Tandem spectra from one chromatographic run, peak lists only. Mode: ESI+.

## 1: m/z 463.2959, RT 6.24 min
mass         rel_int
89.991       9
146.071      12
148.831      14
156.078      17
186.081      13
216.079      15
216.987      10
220.957      12
225.032      15
275.964      12
319.115      10
350.236      7
359.247      12
370.087      11
377.131      9
378.203      11
382.449      9
385.276      13
401.161      13
424.231      13
435.825      20
437.184      8
461.458      12
463.302      100

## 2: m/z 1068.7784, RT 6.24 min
mass         rel_int
172.217      27
204.048      35
228.100      19
313.182      53
331.167      27
332.955      22
377.789      27
409.190      23
421.820      24
427.970      24
460.672      20
509.850      24
535.762      24
537.398      36
538.392      34
539.417      29
540.388      30
551.418      31
551.465      20
552.377      22
553.371      100
554.375      56
555.342      27
555.380      27
556.252      22
556.360      24
578.338      20
587.898      21
653.092      20
697.306      20
753.349      23
800.855      27
855.596      29
889.554      20
902.160      22
1038.482     33

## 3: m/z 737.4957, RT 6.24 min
mass         rel_int
92.907       37
129.996      27
146.960      28
201.006      20
212.887      44
224.131      33
226.950      19
268.996      23
303.340      11
307.200      19
327.720      19
327.958      24
328.936      21
333.107      27
338.941      24
352.986      12
361.787      24
364.985      26
372.331      8
416.876      33
431.907      24
468.135      9
487.223      12
508.961      21
512.222      25
535.126      21
537.374      24
625.177      26
683.270      20
724.497      9
725.075      11
735.300      21
735.440      34
737.501      100

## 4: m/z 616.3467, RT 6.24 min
mass         rel_int
68.073       29
168.947      27
186.943      32
198.976      25
216.988      48
218.994      33
219.168      36
222.765      21
223.018      25
224.918      20
234.993      34
235.988      27
240.959      100
253.007      34
264.050      25
281.063      31
291.863      28
316.901      36
329.110      25
355.158      33
385.173      21
386.184      39
387.170      18
409.166      29
415.248      31
465.289      23
471.725      21
475.298      22
493.154      21
510.453      27
518.217      23
571.413      33
577.327      45
578.357      21
579.497      20
613.344      25

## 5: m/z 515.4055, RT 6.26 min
mass         rel_int
64.044       6
72.048       10
89.004       17
90.012       8
105.002      25
111.124      11
115.022      24
117.012      10
121.069      8
133.030      12
134.021      9
143.016      100
144.019      13
146.018      6
161.027      8
172.071      7
191.118      10
220.061      9
233.071      8
252.924      7
279.949      8
303.139      6
323.153      7
330.016      10
341.191      8
369.211      7
371.156      7
407.762      11
493.194      6
512.411      6
512.839      10

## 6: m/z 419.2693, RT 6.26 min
mass         rel_int
94.036       12
145.125      6
163.003      14
197.075      14
198.127      17
215.009      12
216.902      22
232.950      18
244.018      15
250.884      12
255.094      17
266.836      4
277.010      15
292.842      4
293.143      15
294.210      5
304.371      22
309.843      13
324.138      15
333.165      15
382.850      9
399.067      15
401.664      5
419.275      100

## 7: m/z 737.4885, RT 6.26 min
mass         rel_int
107.966      29
161.133      33
191.920      18
198.967      37
219.168      27
234.100      34
234.996      41
313.156      25
314.845      26
365.994      25
411.505      22
423.141      27
432.933      22
436.839      34
440.800      32
444.695      28
468.148      14
479.242      38
531.183      23
537.400      100
538.395      25
538.686      28
539.370      16
539.837      24
542.685      40
560.707      30
599.381      34
600.371      40
605.297      24
617.556      13
626.237      24
630.063      20
639.048      29
682.766      37
689.272      28
734.296      22

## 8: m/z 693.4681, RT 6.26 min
mass         rel_int
59.943       2
144.954      13
166.855      13
237.014      7
242.137      9
246.855      12
260.999      9
288.918      10
296.851      9
333.129      15
335.159      8
345.713      14
354.888      8
355.248      8
371.174      11
376.270      6
383.185      12
395.956      12
405.218      8
525.428      13
528.128      5
609.235      9
626.053      4
637.263      14
644.195      12
653.473      8
668.029      8
682.708      4
683.660      5
687.778      6
693.472      100

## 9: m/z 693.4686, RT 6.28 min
mass         rel_int
133.078      29
154.896      15
167.030      17
182.079      15
247.187      12
271.086      20
273.154      10
296.221      15
308.912      10
313.184      13
335.126      11
340.772      14
363.189      13
375.834      13
402.119      8
421.178      15
440.821      9
442.189      23
466.806      17
468.777      21
488.841      11
507.709      20
517.230      20
525.291      23
537.251      11
538.280      20
568.344      19
575.952      13
580.767      20
585.275      25
616.365      11
623.138      10
656.091      8
686.510      10
691.458      23
693.476      100

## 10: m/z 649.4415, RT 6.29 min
mass         rel_int
110.975      9
133.080      9
181.859      10
188.218      9
216.976      10
237.176      8
239.022      8
242.205      10
250.966      6
253.041      9
261.167      9
264.134      5
268.118      8
284.027      5
297.950      8
313.205      10
347.171      10
353.274      8
357.198      8
365.785      14
375.258      12
393.959      7
402.191      6
403.170      20
411.335      11
416.791      6
473.170      7
494.282      9
530.275      8
537.397      16
603.408      7
615.081      10
616.009      8
624.346      7
639.325      5
649.445      100

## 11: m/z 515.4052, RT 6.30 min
mass         rel_int
50.069       11
60.955       10
64.092       13
64.974       11
89.004       24
90.010       11
99.980       10
104.917      11
105.002      20
106.004      10
106.999      12
115.021      62
115.112      12
117.017      13
133.031      21
143.015      100
144.015      11
145.022      9
158.930      11
161.026      27
194.946      9
206.875      9
245.148      11
250.966      13
267.174      9
271.082      10
283.115      12
287.894      14
296.036      9
305.191      9
330.164      11
406.991      11
411.763      10
413.247      12
417.156      9
499.446      9

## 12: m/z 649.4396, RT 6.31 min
mass         rel_int
101.891      90
134.947      85
234.990      40
270.932      77
271.948      38
282.091      73
285.269      38
291.067      40
303.781      73
321.199      80
340.317      58
369.345      67
379.404      45
387.177      48
393.295      42
402.203      93
405.202      52
420.150      75
421.191      45
444.905      43
447.857      60
450.755      38
483.447      62
517.737      70
519.917      52
537.393      100
538.384      75
548.869      68
550.764      47
565.240      65
571.176      60
572.551      43
581.285      53
587.343      42
605.458      38
647.468      65

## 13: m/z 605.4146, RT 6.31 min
mass         rel_int
177.913      8
179.934      10
214.919      8
231.206      10
239.161      9
256.192      10
266.127      8
313.223      9
329.105      8
340.023      7
343.747      11
350.265      9
392.699      7
401.158      9
431.481      8
433.986      11
439.126      9
456.742      8
470.170      9
483.587      7
498.428      10
507.498      7
515.669      7
519.318      11
528.343      10
529.936      7
537.365      12
537.380      7
537.401      8
537.409      12
538.383      14
539.399      8
561.376      7
573.199      7
602.049      7
605.423      100

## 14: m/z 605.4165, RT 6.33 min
mass         rel_int
132.986      11
162.914      11
200.921      7
204.992      12
211.128      10
219.180      11
236.992      10
284.151      8
288.073      9
324.328      8
330.844      12
331.134      11
359.142      9
371.689      9
372.146      9
406.184      12
407.184      14
408.216      11
414.814      13
415.191      10
427.188      13
428.126      10
436.951      12
455.857      11
478.201      8
480.123      9
487.310      12
488.291      8
533.571      10
537.388      34
538.407      23
550.792      11
561.371      12
563.306      7
602.245      7
605.420      100

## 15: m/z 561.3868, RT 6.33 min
mass         rel_int
105.068      82
142.939      62
168.198      100
185.883      68
224.003      57
251.063      62
254.954      77
261.121      40
276.189      73
280.992      42
289.270      53
291.152      62
327.918      40
346.206      85
355.226      97
357.439      60
365.979      85
409.126      62
418.047      75
420.137      50
427.916      48
441.139      30
441.707      38
457.703      32
460.155      45
478.232      93
489.312      72
507.381      72
513.732      47
559.359      38
559.496      17

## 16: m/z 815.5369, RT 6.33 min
mass         rel_int
150.128      10
184.891      8
218.947      10
225.160      11
269.963      9
300.201      7
307.270      10
319.862      13
326.226      7
344.833      12
382.048      7
383.867      9
472.681      7
476.497      7
478.480      12
490.373      9
497.695      7
501.142      7
528.059      9
537.395      100
538.321      11
538.406      34
538.917      8
539.338      9
539.373      8
539.410      15
540.420      8
549.331      10
554.981      9
566.121      9
568.757      11
574.343      12
629.014      7
737.492      10
740.966      7
813.572      7

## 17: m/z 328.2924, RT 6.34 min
mass         rel_int
59.965       47
121.066      52
127.047      56
133.004      56
134.942      75
138.927      32
144.959      39
149.059      37
150.931      51
161.128      38
161.945      29
162.935      33
162.968      35
164.928      45
171.018      46
172.845      30
176.983      35
177.998      30
178.942      33
179.017      32
180.843      28
180.947      100
182.937      58
186.222      56
188.117      35
207.987      41
216.990      38
220.995      43
233.017      30
241.172      30
256.052      34
256.154      32
265.096      35
273.961      28
282.131      29
326.359      34

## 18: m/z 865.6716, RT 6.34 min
mass         rel_int
156.944      18
226.953      20
250.194      28
260.874      13
265.971      22
301.921      21
329.115      25
339.146      20
345.229      17
346.276      17
350.274      100
350.316      24
351.286      17
369.207      16
372.165      17
384.874      19
416.798      19
416.855      18
419.155      23
430.811      15
436.082      15
455.751      30
487.231      17
497.087      19
527.117      17
529.001      17
537.390      33
537.767      18
538.379      44
539.384      16
541.790      13
545.210      13
552.854      19
608.474      15
620.046      24
675.866      14

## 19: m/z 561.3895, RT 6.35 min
mass         rel_int
145.093      5
156.070      5
176.075      6
180.950      5
192.961      5
199.097      6
224.065      5
246.008      8
252.952      6
255.154      7
267.160      5
285.982      4
313.208      5
327.867      5
338.996      4
373.041      7
393.425      5
394.764      4
410.487      5
414.246      4
421.934      4
423.976      5
441.243      6
442.473      6
451.165      4
464.177      5
488.334      4
495.229      4
503.327      4
504.493      4
507.260      4
519.295      5
542.494      4
557.191      4
558.695      4
561.395      100

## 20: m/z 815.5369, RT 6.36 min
mass         rel_int
151.972      17
226.958      18
227.048      11
242.022      11
274.926      11
280.225      16
297.235      15
300.083      10
301.948      13
305.169      14
332.127      11
347.974      17
376.852      11
405.021      12
414.805      16
429.016      12
430.794      14
455.135      13
518.851      15
534.656      17
537.029      15
537.301      12
537.395      100
537.442      17
538.393      30
538.457      15
539.389      12
544.750      11
555.815      10
558.117      12
605.864      11
675.747      12
677.045      17
700.425      9
813.577      11
815.541      15

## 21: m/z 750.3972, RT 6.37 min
mass         rel_int
186.847      19
206.981      18
240.971      23
265.202      26
269.100      20
270.041      18
301.139      17
309.923      17
358.960      24
380.082      16
386.965      20
388.188      18
403.177      18
449.931      17
469.820      18
471.374      18
488.176      18
529.752      16
537.359      24
537.407      23
552.652      16
557.332      16
563.235      20
588.085      18
620.060      17
632.458      17
642.619      16
651.286      19
654.338      20
693.426      22
694.349      16
709.380      100
710.386      55
711.383      50
712.415      20
714.273      16

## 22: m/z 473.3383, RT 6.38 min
mass         rel_int
105.072      5
131.953      7
133.977      5
144.961      4
154.129      5
158.093      4
162.105      5
173.017      6
175.848      5
178.168      5
180.950      5
183.047      4
190.961      5
218.979      5
219.185      5
224.110      4
228.057      6
233.947      6
237.001      5
249.998      6
251.899      8
253.095      4
257.285      5
272.920      5
274.161      5
286.861      5
303.877      7
359.070      7
369.145      5
385.162      5
390.139      6
399.297      6
426.710      8
427.990      8
450.045      5
473.341      100

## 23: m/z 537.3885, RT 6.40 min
mass         rel_int
101.861      2
117.025      3
141.816      3
144.959      2
157.112      3
164.976      2
185.002      3
193.883      2
198.973      2
206.901      2
213.952      3
217.093      3
217.991      2
219.905      3
225.046      5
227.143      2
234.987      3
238.930      3
253.305      2
254.999      2
267.920      3
268.138      3
287.186      2
312.111      3
364.367      2
369.203      4
381.205      3
385.166      3
387.180      3
434.032      3
477.293      2
496.839      3
534.818      3
535.297      2
535.357      2
537.395      100

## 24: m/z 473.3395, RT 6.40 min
mass         rel_int
140.888      8
145.110      12
173.914      6
185.054      8
197.995      7
216.984      6
235.008      12
243.161      10
255.034      11
257.836      5
267.210      9
284.977      9
285.108      11
286.882      10
288.249      7
326.263      7
326.774      10
343.187      9
371.218      10
372.105      8
383.049      9
383.123      5
385.234      6
387.127      9
404.786      10
407.172      8
407.289      7
418.988      4
438.968      13
463.479      7
465.083      12
467.439      6
471.367      5
473.344      100

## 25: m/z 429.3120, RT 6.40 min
mass         rel_int
144.844      89
192.097      41
193.000      44
193.911      64
196.115      100
201.164      51
204.839      62
214.167      84
217.096      61
223.117      62
226.120      67
253.004      71
258.235      31
269.842      62
271.243      25
276.156      59
287.314      71
294.784      61
294.955      20
311.296      31
326.195      79
336.203      36
347.786      41
353.323      85
384.933      52
387.249      52
387.311      72
393.714      79
400.178      59
403.174      49
407.776      87
427.320      46

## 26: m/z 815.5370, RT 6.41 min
mass         rel_int
218.264      11
268.963      12
275.888      24
297.222      15
301.145      22
302.136      23
305.181      19
337.240      14
359.139      14
363.349      12
369.185      14
416.811      14
431.837      14
440.817      14
465.298      13
473.678      15
485.077      19
518.811      24
520.744      19
523.200      16
525.771      18
525.835      16
531.326      14
536.933      12
537.395      100
538.398      31
539.401      37
556.084      14
585.401      31
589.231      17
605.297      20
711.623      17
737.488      13
809.758      12
813.534      25
813.886      19

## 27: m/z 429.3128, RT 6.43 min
mass         rel_int
98.872       9
109.105      11
110.107      6
124.992      9
132.077      10
132.894      8
135.116      9
140.001      3
157.094      5
159.114      9
171.104      5
174.187      5
180.950      9
184.878      8
187.122      3
198.904      9
214.161      9
225.107      10
226.899      8
231.098      4
236.139      6
239.155      10
263.924      6
306.922      7
351.858      9
368.283      6
369.820      9
383.903      11
389.256      7
390.416      5
407.260      7
429.318      100

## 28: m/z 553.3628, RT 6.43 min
mass         rel_int
45.956       96
115.966      41
120.986      61
123.141      93
141.080      80
141.101      68
208.171      68
216.805      54
225.035      57
225.107      68
228.831      80
247.935      66
251.019      66
261.032      79
265.093      16
303.968      52
306.925      71
313.170      62
314.193      70
326.220      93
329.358      70
341.960      64
381.155      68
382.146      100
432.350      71
541.967      21
551.349      71
551.391      36

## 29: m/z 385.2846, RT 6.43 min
mass         rel_int
163.029      34
166.085      44
177.129      45
179.142      61
186.002      54
186.114      54
203.054      29
217.979      31
221.011      35
225.023      100
241.141      39
252.985      51
265.099      16
273.115      50
292.829      48
308.961      39
313.051      61
313.227      19
334.963      36
359.263      36
370.183      50
374.685      15

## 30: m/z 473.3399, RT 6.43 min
mass         rel_int
149.135      27
161.134      30
163.110      32
184.918      30
188.984      28
193.124      38
224.200      41
227.106      50
233.017      37
254.888      25
261.106      38
263.196      5
276.097      31
318.831      36
322.957      29
323.887      18
378.734      46
394.204      43
401.170      38
403.190      46
443.760      39
465.886      45
469.075      25
471.244      51
471.331      40
473.347      100

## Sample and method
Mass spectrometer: maXis
Preparation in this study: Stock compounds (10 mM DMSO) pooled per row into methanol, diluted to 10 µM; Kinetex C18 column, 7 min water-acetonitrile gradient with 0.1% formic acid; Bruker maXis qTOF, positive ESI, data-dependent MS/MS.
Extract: methanol
Run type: standard
Dose: 10 µM
Title: NIH Pharmacologically Active Library
